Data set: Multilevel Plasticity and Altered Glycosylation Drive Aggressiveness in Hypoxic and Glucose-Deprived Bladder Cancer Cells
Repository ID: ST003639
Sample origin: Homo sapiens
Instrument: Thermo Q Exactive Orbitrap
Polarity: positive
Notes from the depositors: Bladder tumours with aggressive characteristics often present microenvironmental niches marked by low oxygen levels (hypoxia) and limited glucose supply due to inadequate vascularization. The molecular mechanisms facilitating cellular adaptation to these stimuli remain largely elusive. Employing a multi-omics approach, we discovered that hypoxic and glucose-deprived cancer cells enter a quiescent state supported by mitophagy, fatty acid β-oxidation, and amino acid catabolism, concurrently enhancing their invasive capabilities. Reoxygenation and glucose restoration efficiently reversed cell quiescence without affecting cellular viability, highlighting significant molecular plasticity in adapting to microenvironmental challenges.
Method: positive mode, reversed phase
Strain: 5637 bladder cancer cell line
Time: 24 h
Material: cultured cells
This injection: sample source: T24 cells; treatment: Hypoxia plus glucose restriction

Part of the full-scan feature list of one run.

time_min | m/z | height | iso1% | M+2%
11.23 | 835.6022 | 5.1e4 | - | -
11.25 | 533.5285 | 1.3e5 | - | -
11.25 | 754.5336 | 7.4e4 | - | -
11.25 | 567.5134 | 5.9e4 | - | -
11.25 | 591.5138 | 5.9e4 | - | -
11.25 | 512.4752 | 5.5e4 | - | -
11.27 | 560.4937 | 2.9e5 | - | -
11.27 | 109.0110 | 1.7e5 | - | -
11.27 | 521.4739 | 9.2e4 | - | -
11.27 | 86.0970 | 7.1e4 | - | -
11.27 | 150.0861 | 7.0e4 | - | -
11.27 | 174.1893 | 5.5e4 | - | -
11.27 | 124.0760 | 5.3e4 | - | -
11.30 | 137.1070 | 6.0e4 | - | -
11.30 | 137.0595 | 5.8e4 | - | -
11.30 | 111.1172 | 5.1e4 | - | -
11.30 | 661.5345 | 5.1e4 | - | -
11.30 | 128.0818 | 4.7e4 | - | -
11.32 | 759.2199 | 4.9e4 | - | -
11.34 | 609.5456 | 8.2e4 | - | -
11.34 | 90.0919 | 6.5e4 | - | -
11.34 | 351.2713 | 5.6e4 | - | -
11.34 | 627.5521 | 5.5e4 | - | -
11.34 | 540.5496 | 5.0e4 | - | -
11.36 | 548.4938 | 2.2e5 | - | -
11.36 | 523.4899 | 1.9e5 | - | -
11.36 | 547.5445 | 1.6e5 | - | -
11.36 | 535.5444 | 1.5e5 | - | -
11.36 | 552.5695 | 7.1e4 | - | -
11.36 | 605.5309 | 6.2e4 | - | -
11.36 | 757.5544 | 5.5e4 | - | -
11.36 | 623.5589 | 5.0e4 | - | -
11.36 | 835.2373 | 4.6e4 | - | -
11.39 | 545.4742 | 1.9e5 | - | -
11.39 | 581.4740 | 1.6e5 | - | -
11.39 | 766.5690 | 6.2e4 | - | -
11.39 | 534.5319 | 5.8e4 | - | -
11.39 | 621.5447 | 5.8e4 | - | -
11.39 | 168.1383 | 5.6e4 | - | -
11.41 | 179.0637 | 3.1e5 | - | -
11.41 | 590.5851 | 5.5e4 | - | -
11.41 | 592.5135 | 5.1e4 | - | -
11.41 | 531.4581 | 5.0e4 | - | -
11.41 | 282.2790 | 4.8e4 | - | -
11.43 | 149.0599 | 6.6e4 | - | -
11.43 | 178.1589 | 5.9e4 | - | -
11.43 | 166.0486 | 5.7e4 | - | -
11.43 | 139.0747 | 5.7e4 | - | -
11.43 | 285.1670 | 5.6e4 | - | -
11.43 | 174.0888 | 5.1e4 | - | -
11.45 | 593.4738 | 1.1e5 | - | -
11.45 | 701.5569 | 9.4e4 | - | -
11.45 | 633.5043 | 7.9e4 | - | -
11.45 | 546.4781 | 7.4e4 | - | -
11.45 | 548.5481 | 7.2e4 | - | -
11.45 | 129.1104 | 6.7e4 | - | -
11.45 | 150.0432 | 5.9e4 | - | -
11.45 | 961.7064 | 5.6e4 | - | -
11.45 | 651.5506 | 5.5e4 | - | -
11.45 | 220.1822 | 5.1e4 | - | -
11.47 | 598.5090 | 3.1e5 | - | -
11.47 | 609.5050 | 3.1e5 | 47 | -
11.47 | 572.4935 | 2.8e5 | - | -
11.47 | 136.0051 | 2.8e5 | - | -
11.47 | 533.4743 | 1.4e5 | - | -
11.47 | 570.4778 | 9.6e4 | - | -
11.47 | 812.6113 | 6.3e4 | - | -
11.47 | 576.5487 | 6.1e4 | - | -
11.50 | 136.0391 | 2.5e5 | - | -
11.50 | 525.5058 | 2.5e5 | 38 | -
11.50 | 557.4740 | 2.3e5 | 48 | -
11.50 | 623.5204 | 1.8e5 | - | -
11.50 | 429.3723 | 1.3e5 | - | -
11.50 | 559.5441 | 1.3e5 | - | -
11.50 | 504.4563 | 1.1e5 | 51 | -
11.50 | 174.0918 | 9.9e4 | - | -
11.50 | 190.9572 | 9.3e4 | - | -
11.50 | 583.5461 | 7.1e4 | - | -
11.50 | 521.4909 | 6.2e4 | - | -
11.50 | 566.5855 | 5.8e4 | - | -
11.50 | 617.5309 | 5.4e4 | - | -
11.50 | 81.3944 | 4.4e4 | - | -
11.52 | 464.4249 | 1.3e5 | - | -
11.52 | 84.5089 | 7.7e4 | - | -
11.52 | 836.6126 | 7.1e4 | - | -
11.52 | 536.5483 | 5.8e4 | - | -
11.52 | 121.9663 | 5.3e4 | - | -
11.52 | 431.3517 | 5.2e4 | - | -
11.54 | 447.3468 | 1.1e5 | - | -
11.54 | 593.5302 | 7.4e4 | - | -
11.54 | 579.5136 | 6.7e4 | - | -
11.54 | 764.5553 | 6.6e4 | - | -
11.54 | 81.0177 | 6.5e4 | - | -
11.54 | 250.9876 | 6.4e4 | - | -
11.54 | 499.5066 | 5.9e4 | - | -
11.54 | 624.5731 | 5.2e4 | - | -
11.54 | 523.5072 | 5.0e4 | - | -
11.54 | 363.2702 | 4.9e4 | - | -
11.56 | 356.2792 | 1.1e5 | - | -
11.56 | 134.0603 | 5.3e4 | - | -
